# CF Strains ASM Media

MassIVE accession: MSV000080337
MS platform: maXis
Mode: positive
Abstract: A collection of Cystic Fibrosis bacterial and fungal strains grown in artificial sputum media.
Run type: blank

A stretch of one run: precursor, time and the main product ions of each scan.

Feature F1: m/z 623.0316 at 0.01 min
STRONG, over 20%: m/z 540.007,623.031,393.970,455.985,558.017,475.994,477.989,415.971
WEAK, up to 20%: m/z 287.947,416.957

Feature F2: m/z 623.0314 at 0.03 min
STRONG, over 20%: m/z 623.029,540.003,393.971,477.988
WEAK, up to 20%: m/z 269.938,457.977,333.942,415.973,541.015,416.010

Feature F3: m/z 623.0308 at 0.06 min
STRONG, over 20%: m/z 540.007,623.028,477.992,558.024,455.984
WEAK, up to 20%: m/z 541.011,354.954,520.011,456.847,351.958

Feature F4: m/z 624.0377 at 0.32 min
STRONG, over 20%: m/z 622.029
WEAK, up to 20%: m/z 540.003,477.989,558.011,622.100,624.029,393.970,331.952,413.974,415.975

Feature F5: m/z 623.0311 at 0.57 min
STRONG, over 20%: m/z 623.028,540.006,558.016,477.988,331.954,291.941,476.001,415.968,541.004
WEAK, up to 20%: m/z 353.952

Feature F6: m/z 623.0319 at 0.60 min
STRONG, over 20%: m/z 540.006,623.032,477.989,541.011
WEAK, up to 20%: m/z 558.014,475.992,415.974,331.955,457.980,493.693

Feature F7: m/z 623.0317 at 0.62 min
STRONG, over 20%: m/z 623.030,540.008,455.981,558.016,477.992,541.009,393.972,559.020,413.982,475.984

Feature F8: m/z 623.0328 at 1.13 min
STRONG, over 20%: m/z 623.033,540.008,477.991,558.014,475.996,455.991,413.972,393.968
WEAK, up to 20%: m/z 479.002,353.966

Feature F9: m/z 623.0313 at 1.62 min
STRONG, over 20%: m/z 540.008,623.032,558.019,477.989,455.979,393.975,457.975,289.956
WEAK, up to 20%: m/z 331.955,541.010

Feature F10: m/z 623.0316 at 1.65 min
STRONG, over 20%: m/z 540.010,623.034,558.015,475.993,393.967,415.972,413.974,477.988,456.983,342.824

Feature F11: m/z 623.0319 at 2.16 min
STRONG, over 20%: m/z 623.031,540.007,558.008,393.976,477.990,415.979,457.981,542.008,455.997,475.996

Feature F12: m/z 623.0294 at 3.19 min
STRONG, over 20%: m/z 623.031,540.007,393.972,455.985,125.996,167.999,349.967
WEAK, up to 20%: m/z 415.973,331.956,558.009

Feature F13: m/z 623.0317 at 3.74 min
STRONG, over 20%: m/z 623.031,540.007,477.986,455.988,558.014,475.992,103.004,287.952
WEAK, up to 20%: m/z 415.966,331.946

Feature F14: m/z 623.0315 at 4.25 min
STRONG, over 20%: m/z 623.032,540.009,393.972,541.012,415.973,477.990,288.929,475.999,455.984,558.009

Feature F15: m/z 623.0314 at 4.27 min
STRONG, over 20%: m/z 623.032,540.007,477.993,558.015,455.981,475.989,351.969,393.973,541.004,413.975

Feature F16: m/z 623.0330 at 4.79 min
STRONG, over 20%: m/z 540.003,623.034,558.012,477.990,541.004
WEAK, up to 20%: m/z 415.963,245.936,419.812,270.213,242.932

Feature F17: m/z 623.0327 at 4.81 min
STRONG, over 20%: m/z 623.032,540.005,477.990,476.001,393.966,455.987,331.956,541.014,558.013
WEAK, up to 20%: m/z 354.948

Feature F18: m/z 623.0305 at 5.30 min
STRONG, over 20%: m/z 540.003,558.011,477.986,623.026,455.990,229.915,559.013,100.001,541.011,125.994

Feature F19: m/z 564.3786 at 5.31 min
STRONG, over 20%: m/z 564.374,383.025,367.996,80.947,250.193,345.065,169.013,561.941,423.162,151.983

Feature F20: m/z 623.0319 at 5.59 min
STRONG, over 20%: m/z 540.007,621.414,623.033,455.986,477.987,558.011,393.967,560.025,475.996
WEAK, up to 20%: m/z 311.944

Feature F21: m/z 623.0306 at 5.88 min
STRONG, over 20%: m/z 623.030,540.006,331.959,541.013,475.989,393.964,477.985,332.806,353.959
WEAK, up to 20%: m/z 434.006

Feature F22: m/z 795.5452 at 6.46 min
STRONG, over 20%: m/z 795.542
WEAK, up to 20%: m/z 436.245,133.093,388.962,647.986,727.005,469.308,275.067,446.892,236.176

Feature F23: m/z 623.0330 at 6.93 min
STRONG, over 20%: m/z 623.033,540.009,477.993,455.987,541.008,289.943,331.949,475.986,284.791,558.012

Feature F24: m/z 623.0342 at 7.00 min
STRONG, over 20%: m/z 623.027,540.004,413.977,351.960,455.985,558.017,477.988,269.939
WEAK, up to 20%: m/z 415.969,353.181

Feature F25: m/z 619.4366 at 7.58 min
STRONG, over 20%: m/z 540.004,558.010,393.971,475.994,184.073,481.308,177.072,204.967,168.005,264.266

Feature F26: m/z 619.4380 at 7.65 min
STRONG, over 20%: m/z 619.442,540.004,393.976,477.985,264.269,415.968,466.715,274.929,303.118,416.978

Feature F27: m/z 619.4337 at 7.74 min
STRONG, over 20%: m/z 477.994,619.435,475.991,540.012,395.936,166.894,413.963,264.270,532.450,436.005

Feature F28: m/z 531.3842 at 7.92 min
STRONG, over 20%: m/z 531.387
WEAK, up to 20%: m/z 131.044,229.048,175.094,329.064,242.285,441.195,299.991,434.209,235.135

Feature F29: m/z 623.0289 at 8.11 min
STRONG, over 20%: m/z 623.030,540.004,264.267,621.410,477.989,559.103,416.955,558.015,415.967,329.958

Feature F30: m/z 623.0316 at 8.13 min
STRONG, over 20%: m/z 540.006,623.030,558.011,477.987,455.985,413.973,282.284,264.273,208.972,353.951

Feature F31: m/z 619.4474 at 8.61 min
STRONG, over 20%: m/z 264.269,175.133,617.591,133.086,103.043,117.087,423.236,574.608,115.089,397.222

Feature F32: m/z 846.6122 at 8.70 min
STRONG, over 20%: m/z 184.075,807.990,662.618
WEAK, up to 20%: m/z 353.256,660.335,782.556,843.701,602.245,661.606,65.998

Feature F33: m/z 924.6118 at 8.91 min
STRONG, over 20%: m/z 922.007,923.009
WEAK, up to 20%: m/z 591.534,162.074,760.583,924.614,569.098,725.559,921.523,592.548

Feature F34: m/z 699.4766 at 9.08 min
STRONG, over 20%: m/z 184.074,563.504
WEAK, up to 20%: m/z 117.089,605.559,104.107,86.104,246.146,696.653,391.322,569.658

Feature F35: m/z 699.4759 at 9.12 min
STRONG, over 20%: m/z 184.074
WEAK, up to 20%: m/z 117.090,233.182,244.165,447.296,319.187,233.188,215.145,685.592,185.075

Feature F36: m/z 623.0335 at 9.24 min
STRONG, over 20%: m/z 623.032,264.269,540.013,477.979,282.276,557.995,265.271,247.996,395.980,292.925

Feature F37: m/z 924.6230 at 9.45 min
STRONG, over 20%: m/z 922.009
WEAK, up to 20%: m/z 923.005,591.532,703.656,921.824,111.117,418.843,921.514,810.603,194.024

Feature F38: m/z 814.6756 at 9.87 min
STRONG, over 20%: m/z 184.074
WEAK, up to 20%: m/z 264.268,810.604,185.076,208.002,617.598,634.615,282.278,681.305,139.069

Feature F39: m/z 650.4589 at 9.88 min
STRONG, over 20%: m/z 264.269,157.121,632.629,630.606,648.438,648.626,175.131,647.433,282.278
WEAK, up to 20%: m/z 158.135

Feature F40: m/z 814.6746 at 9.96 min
STRONG, over 20%: m/z 184.074,264.268
WEAK, up to 20%: m/z 616.602,634.611,185.078,618.612,673.518,164.014,577.507,161.004

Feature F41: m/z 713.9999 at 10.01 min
STRONG, over 20%: m/z 577.517,575.508
WEAK, up to 20%: m/z 200.121,576.508,203.126,115.075,164.005,320.223,99.076,261.168

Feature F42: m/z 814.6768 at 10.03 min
STRONG, over 20%: m/z 184.074,208.000,264.269,252.266
WEAK, up to 20%: m/z 616.602,634.603,617.611,185.079,796.654,184.100

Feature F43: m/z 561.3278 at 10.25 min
STRONG, over 20%: m/z 310.313,282.282,561.322,559.386,309.328,559.337,281.294
WEAK, up to 20%: m/z 299.301,559.520,327.337

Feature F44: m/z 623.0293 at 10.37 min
STRONG, over 20%: m/z 264.268,623.030,282.278,265.272,540.006,558.018,309.331,620.611,478.099,620.376

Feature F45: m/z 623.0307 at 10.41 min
STRONG, over 20%: m/z 623.029,264.267,540.005,455.982
WEAK, up to 20%: m/z 81.078,477.987,282.280,186.970,620.386,274.939

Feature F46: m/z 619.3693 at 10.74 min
STRONG, over 20%: m/z 619.363,540.008,477.988,616.583,393.973,558.020,297.860,559.574,381.312,187.112

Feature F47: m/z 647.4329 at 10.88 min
STRONG, over 20%: m/z 264.268,647.424,265.275,262.250,282.278,252.279
WEAK, up to 20%: m/z 613.621,280.267,628.013,644.599

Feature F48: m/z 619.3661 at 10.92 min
STRONG, over 20%: m/z 619.363,540.005,380.311,492.303,288.008,558.008,138.086,457.821,251.042,479.026

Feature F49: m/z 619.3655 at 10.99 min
STRONG, over 20%: m/z 619.365,540.007,264.269,477.983,616.574,153.132,415.964,532.385,126.001
WEAK, up to 20%: m/z 587.531

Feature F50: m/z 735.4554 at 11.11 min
STRONG, over 20%: m/z 184.074,735.450,591.532
WEAK, up to 20%: m/z 120.963,121.105,86.101,553.539,598.476,131.037,184.105

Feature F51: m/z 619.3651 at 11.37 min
STRONG, over 20%: m/z 619.367,540.012,264.273,616.586,125.992,476.009,147.086,265.282,299.320,393.969

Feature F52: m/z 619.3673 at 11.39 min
STRONG, over 20%: m/z 616.571,619.364,264.269,540.003,298.094,532.322,192.137,125.990,389.069,457.971

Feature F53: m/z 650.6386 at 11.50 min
STRONG, over 20%: m/z 264.268,265.273
WEAK, up to 20%: m/z 263.256,123.079,199.171,221.166,254.981,648.439,82.081,181.059

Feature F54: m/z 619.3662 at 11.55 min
STRONG, over 20%: m/z 619.365,264.268,573.371,558.013,438.978,604.604,192.923,488.333,617.409,416.966

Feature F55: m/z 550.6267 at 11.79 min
STRONG, over 20%: m/z 550.623
WEAK, up to 20%: m/z 401.322,547.291,235.169,287.057,548.427,511.384,272.252,424.951,452.338

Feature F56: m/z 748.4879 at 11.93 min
STRONG, over 20%: m/z 748.490,605.539
WEAK, up to 20%: m/z 205.138,463.214,219.800,164.009,451.160,242.282,286.933,503.232

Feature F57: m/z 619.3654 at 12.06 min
STRONG, over 20%: m/z 619.365,264.267,573.161
WEAK, up to 20%: m/z 237.100,292.968,553.431,248.786,223.089,226.960,573.356

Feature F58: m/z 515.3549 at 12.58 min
STRONG, over 20%: m/z 515.354,256.264,512.513,376.739,218.144,135.122,283.266,284.806,102.095
WEAK, up to 20%: m/z 336.987

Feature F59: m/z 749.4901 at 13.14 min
STRONG, over 20%: m/z 184.075,749.483,427.215,606.550,605.550,165.101,577.585,135.119,747.502,200.124

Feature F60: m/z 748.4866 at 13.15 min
STRONG, over 20%: m/z 748.483,605.546,167.980
WEAK, up to 20%: m/z 606.560,427.218,316.989,281.240,227.202,603.527,689.690

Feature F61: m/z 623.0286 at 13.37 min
STRONG, over 20%: m/z 623.033,540.002,475.992,477.992,393.977,286.943
WEAK, up to 20%: m/z 477.913,205.893,415.966,558.014

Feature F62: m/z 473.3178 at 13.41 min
STRONG, over 20%: m/z 200.062,473.319,202.061,150.008,199.054
WEAK, up to 20%: m/z 152.010,267.113,312.861,285.131,201.064

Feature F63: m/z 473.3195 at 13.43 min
STRONG, over 20%: m/z 473.319,200.064,202.060,199.069,201.064,150.012
WEAK, up to 20%: m/z 213.954,311.001,203.070,269.124

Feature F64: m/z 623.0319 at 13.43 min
STRONG, over 20%: m/z 540.005,623.029,558.016,393.965,331.952,290.926,479.002,167.012,408.867
WEAK, up to 20%: m/z 475.990

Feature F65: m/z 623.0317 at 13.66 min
STRONG, over 20%: m/z 623.032,540.007,477.989,415.972,333.947,477.003
WEAK, up to 20%: m/z 455.988,558.022,475.991,413.006

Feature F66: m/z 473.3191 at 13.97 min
STRONG, over 20%: m/z 473.319,200.063,268.123
WEAK, up to 20%: m/z 232.052,160.012,267.940,380.869,428.808,202.061,304.879
